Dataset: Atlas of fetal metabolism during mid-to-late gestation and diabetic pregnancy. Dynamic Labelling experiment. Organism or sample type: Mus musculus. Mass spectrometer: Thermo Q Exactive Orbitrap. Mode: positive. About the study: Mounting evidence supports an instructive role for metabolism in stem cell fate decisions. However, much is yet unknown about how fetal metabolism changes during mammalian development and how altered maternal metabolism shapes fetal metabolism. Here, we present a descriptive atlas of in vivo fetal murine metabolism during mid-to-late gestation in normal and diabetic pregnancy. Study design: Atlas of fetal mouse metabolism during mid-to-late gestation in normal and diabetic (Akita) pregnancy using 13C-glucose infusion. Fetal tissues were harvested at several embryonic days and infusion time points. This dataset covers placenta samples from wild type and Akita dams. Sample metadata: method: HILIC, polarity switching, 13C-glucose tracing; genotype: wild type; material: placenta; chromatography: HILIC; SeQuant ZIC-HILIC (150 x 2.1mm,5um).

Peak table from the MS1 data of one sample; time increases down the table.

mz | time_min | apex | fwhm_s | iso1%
186.1851 | 23.15 | 3.0e4 | 16 | -
144.1381 | 23.15 | 2.9e4 | 16 | -
280.1691 | 23.15 | 2.8e4 | 13 | -
284.2942 | 23.15 | 2.5e4 | 13 | -
227.2112 | 23.15 | 2.2e4 | 19 | -
225.1959 | 23.15 | 2.2e4 | 16 | -
156.1382 | 23.15 | 2.1e4 | 23 | -
269.1854 | 23.15 | 2.1e4 | 13 | -
169.1334 | 23.15 | 2.0e4 | 23 | -
166.1225 | 23.15 | 1.9e4 | 19 | -
113.1092 | 23.15 | 1.9e4 | 13 | -
396.9151 | 23.15 | 1.8e4 | 79 | -
98.0604 | 23.15 | 1.6e4 | 19 | -
209.0596 | 23.15 | 1.5e4 | 10 | -
151.0865 | 23.15 | 1.5e4 | 19 | -
122.0601 | 23.15 | 1.1e4 | 46 | -
181.1220 | 23.15 | 1.1e4 | 26 | -
191.1792 | 23.15 | 1.0e4 | 20 | -
116.1071 | 23.15 | 9.7e3 | 23 | -
212.1281 | 23.15 | 8.0e3 | 26 | -
176.1069 | 23.15 | 7.1e3 | 16 | -
295.0698 | 23.21 | 1.0e5 | 13 | -
122.0965 | 23.21 | 6.8e4 | 16 | -
112.1081 | 23.21 | 3.2e4 | 33 | -
180.1016 | 23.21 | 2.2e4 | 26 | -
153.1384 | 23.21 | 1.0e4 | 19 | -
136.1120 | 23.21 | 9.9e3 | 39 | -
257.0988 | 23.21 | 9.0e3 | 16 | -
125.1073 | 23.26 | 6.4e4 | 23 | -
181.1697 | 23.26 | 2.8e4 | 16 | -
195.1854 | 23.26 | 1.7e4 | 13 | -
103.9559 | 23.26 | 1.5e4 | 29 | -
123.9644 | 23.26 | 1.5e4 | 26 | -
167.1541 | 23.26 | 1.3e4 | 13 | -
400.8862 | 23.26 | 5.3e3 | 16 | -
274.2734 | 23.32 | 6.1e4 | 13 | -
90.0917 | 23.32 | 5.6e4 | 376 | -
158.0963 | 23.32 | 2.5e4 | 19 | -
369.3830 | 23.32 | 2.1e4 | 29 | 29
198.0914 | 23.32 | 1.5e4 | 13 | -
205.1332 | 23.32 | 1.4e4 | 16 | -
766.5153 | 23.32 | 1.1e4 | 19 | 44
195.1128 | 23.32 | 8.9e3 | 19 | -
138.0660 | 23.32 | 8.6e3 | 42 | -
662.4987 | 23.32 | 8.4e3 | 16 | -
833.5563 | 23.32 | 7.5e3 | 16 | -
152.0704 | 23.32 | 4.5e3 | 276 | -
335.9441 | 23.32 | 4.2e3 | 20 | -
246.2422 | 23.37 | 1.1e5 | 16 | 13
218.2110 | 23.37 | 4.7e4 | 16 | -
121.9662 | 23.37 | 3.0e4 | 36 | -
313.3205 | 23.37 | 2.5e4 | 29 | 20
341.3517 | 23.37 | 2.1e4 | 26 | 25
685.4341 | 23.37 | 1.6e4 | 23 | 42
144.0807 | 23.37 | 1.4e4 | 19 | -
285.2893 | 23.37 | 1.4e4 | 26 | -
73.7163 | 23.37 | 1.1e4 | 19 | -
708.5095 | 23.37 | 8.1e3 | 23 | -
145.0759 | 23.42 | 1.8e4 | 16 | -
391.9596 | 23.42 | 1.3e4 | 109 | -
500.8884 | 23.42 | 5.0e3 | 106 | -
207.0173 | 23.42 | 4.9e3 | 223 | -
171.1020 | 23.42 | 4.4e3 | 26 | -
462.1450 | 23.42 | 3.8e3 | 136 | -
171.1092 | 23.48 | 5.8e3 | 33 | -
97.0764 | 23.48 | 5.5e3 | 36 | -
512.5023 | 23.48 | 4.4e3 | 23 | -
255.2313 | 23.48 | 3.5e3 | 60 | -
518.8989 | 23.53 | 5.2e3 | 126 | -
148.0602 | 23.53 | 4.1e3 | 106 | -
426.8832 | 23.53 | 3.1e3 | 46 | -
647.4573 | 23.59 | 1.1e4 | 33 | 42
313.2839 | 23.64 | 1.2e4 | 20 | -
207.1853 | 23.64 | 9.7e3 | 16 | -
387.1607 | 23.64 | 4.7e3 | 73 | -
223.1687 | 23.64 | 2.7e3 | 16 | -
540.5335 | 23.70 | 4.9e3 | 27 | -
258.2787 | 23.70 | 3.0e3 | 23 | -
192.1380 | 23.70 | 2.8e3 | 27 | -
252.0480 | 23.70 | 2.7e3 | 33 | -
149.0959 | 23.70 | 2.7e3 | 23 | -
390.9631 | 23.70 | 2.6e3 | 40 | -
159.0762 | 23.70 | 2.6e3 | 23 | -
165.0908 | 23.75 | 3.3e3 | 93 | -
241.2158 | 23.75 | 3.1e3 | 46 | -
134.0712 | 23.75 | 2.9e3 | 26 | -
373.0292 | 23.75 | 2.6e3 | 30 | -
132.0767 | 23.81 | 5.0e3 | 109 | -
328.2948 | 23.81 | 4.0e3 | 40 | -
88.0219 | 23.81 | 3.6e3 | 183 | -
146.0810 | 23.81 | 3.0e3 | 33 | -
187.0963 | 23.81 | 2.8e3 | 23 | -
395.9189 | 23.86 | 3.0e3 | 50 | -
446.9996 | 23.92 | 8.2e3 | 69 | -
79.0240 | 23.92 | 7.5e3 | 46 | -
448.9998 | 23.92 | 5.7e3 | 73 | -
112.0983 | 23.92 | 3.7e3 | 46 | -
171.1201 | 23.92 | 3.3e3 | 79 | -
202.1069 | 23.92 | 2.7e3 | 50 | -
413.0121 | 23.97 | 3.7e4 | 60 | 22
242.2835 | 23.97 | 6.2e3 | 30 | -
513.9437 | 23.97 | 4.5e3 | 132 | -
596.8759 | 23.97 | 3.1e3 | 100 | -
271.2260 | 23.97 | 2.7e3 | 60 | -
282.2057 | 24.03 | 4.1e3 | 43 | -
150.0912 | 24.03 | 3.5e3 | 83 | -
318.1693 | 24.03 | 2.8e3 | 30 | -
257.1642 | 24.03 | 2.8e3 | 27 | -
112.1245 | 24.08 | 4.7e3 | 76 | -
182.0479 | 24.08 | 4.7e3 | 259 | -
327.3361 | 24.14 | 4.4e3 | 106 | -
109.1015 | 24.19 | 5.8e4 | 50 | -
112.1081 | 24.19 | 3.4e4 | 30 | -
335.1293 | 24.19 | 3.4e3 | 73 | -
200.1279 | 24.19 | 3.1e3 | 113 | -
91.0951 | 24.19 | 3.1e3 | 30 | -
355.3672 | 24.25 | 5.5e3 | 103 | -
212.1088 | 24.25 | 5.0e3 | 40 | -
139.9877 | 24.25 | 3.5e3 | 63 | -
121.0648 | 24.25 | 3.3e3 | 30 | -
188.1281 | 24.25 | 3.1e3 | 83 | -
120.0810 | 24.25 | 2.3e3 | 46 | -
165.9908 | 24.31 | 4.1e3 | 80 | -
204.1227 | 24.31 | 3.4e3 | 103 | -
254.1744 | 24.31 | 3.0e3 | 37 | -
179.1176 | 24.31 | 2.7e3 | 23 | -
400.8864 | 24.31 | 2.6e3 | 23 | -
277.1791 | 24.31 | 2.4e3 | 20 | -
126.0219 | 24.36 | 4.0e3 | 66 | -
224.1276 | 24.36 | 2.9e3 | 67 | -
146.1174 | 24.41 | 3.3e3 | 47 | -
252.9967 | 24.41 | 2.8e3 | 17 | -
197.1169 | 24.41 | 2.6e3 | 47 | -
166.1225 | 24.53 | 2.9e3 | 40 | -
253.2156 | 24.53 | 2.6e3 | 30 | -
151.0753 | 24.53 | 2.5e3 | 30 | -
252.0479 | 24.58 | 3.3e3 | 23 | -
220.1818 | 24.58 | 2.8e3 | 30 | -
95.0859 | 24.64 | 9.1e4 | 47 | -
294.1327 | 24.64 | 3.1e3 | 40 | -
275.2573 | 24.64 | 2.8e3 | 33 | -
270.1329 | 24.64 | 2.7e3 | 47 | -
170.0645 | 24.69 | 3.2e3 | 83 | -
315.2998 | 24.69 | 3.2e3 | 20 | -
277.1065 | 24.69 | 2.8e3 | 36 | -
214.1069 | 24.69 | 2.3e3 | 23 | -
140.0815 | 24.75 | 3.3e3 | 36 | -
72.0450 | 24.75 | 2.8e3 | 43 | -
223.1687 | 24.80 | 3.9e3 | 116 | -
95.0858 | 24.86 | 9.4e4 | 13 | -
112.1082 | 24.86 | 4.2e4 | 73 | -
299.3049 | 24.86 | 4.3e3 | 119 | -
348.9056 | 24.86 | 3.6e3 | 47 | -
81.0259 | 24.91 | 3.6e3 | 96 | -
482.4036 | 24.91 | 3.4e3 | 110 | -
123.0666 | 24.91 | 3.3e3 | 126 | -
409.2129 | 24.91 | 2.9e3 | 33 | -
129.0910 | 24.91 | 2.7e3 | 33 | -
302.1378 | 24.91 | 2.7e3 | 57 | -
112.1214 | 24.97 | 3.9e3 | 80 | -
99.0920 | 24.97 | 3.3e3 | 147 | -
217.1583 | 24.97 | 2.9e3 | 27 | -
137.0247 | 24.97 | 2.5e3 | 33 | -
165.1272 | 24.97 | 2.4e3 | 23 | -
212.1051 | 25.02 | 1.4e4 | 33 | -
195.1127 | 25.02 | 3.6e3 | 153 | -
130.0320 | 25.02 | 3.2e3 | 100 | -
131.0815 | 25.02 | 2.9e3 | 23 | -
270.2785 | 25.02 | 2.9e3 | 56 | -
178.0352 | 25.02 | 2.5e3 | 40 | -
371.3145 | 25.02 | 2.2e3 | 30 | -
95.0607 | 25.08 | 6.9e4 | 17 | -
112.1088 | 25.08 | 3.9e4 | 20 | -
196.0966 | 25.08 | 3.4e3 | 60 | -
271.2260 | 25.08 | 3.2e3 | 37 | -
150.1123 | 25.08 | 3.2e3 | 140 | -
526.4296 | 25.08 | 3.2e3 | 67 | -
284.1679 | 25.08 | 3.0e3 | 30 | -
193.1220 | 25.08 | 2.8e3 | 23 | -
108.0447 | 25.08 | 2.8e3 | 40 | -
242.2837 | 25.08 | 2.8e3 | 17 | -
254.1742 | 25.08 | 2.5e3 | 23 | -
199.1437 | 25.08 | 2.2e3 | 17 | -
146.0809 | 25.13 | 3.0e3 | 60 | -
258.1524 | 25.13 | 2.8e3 | 37 | -
112.1249 | 25.19 | 5.8e3 | 103 | -
99.0443 | 25.19 | 4.0e3 | 169 | -
438.3773 | 25.19 | 3.1e3 | 53 | -
224.0914 | 25.19 | 2.9e3 | 27 | -
230.2473 | 25.25 | 3.1e4 | 23 | 14
127.1229 | 25.25 | 4.2e3 | 226 | -
309.1799 | 25.25 | 3.7e3 | 83 | -
176.1068 | 25.25 | 3.0e3 | 70 | -
83.0860 | 25.25 | 2.8e3 | 53 | -
109.1015 | 25.30 | 5.2e4 | 63 | -
304.2992 | 25.30 | 6.5e3 | 27 | -
251.2001 | 25.30 | 3.4e3 | 106 | -
221.1361 | 25.30 | 3.4e3 | 53 | -
185.1283 | 25.30 | 2.5e3 | 23 | -
212.0807 | 25.36 | 6.3e3 | 36 | -
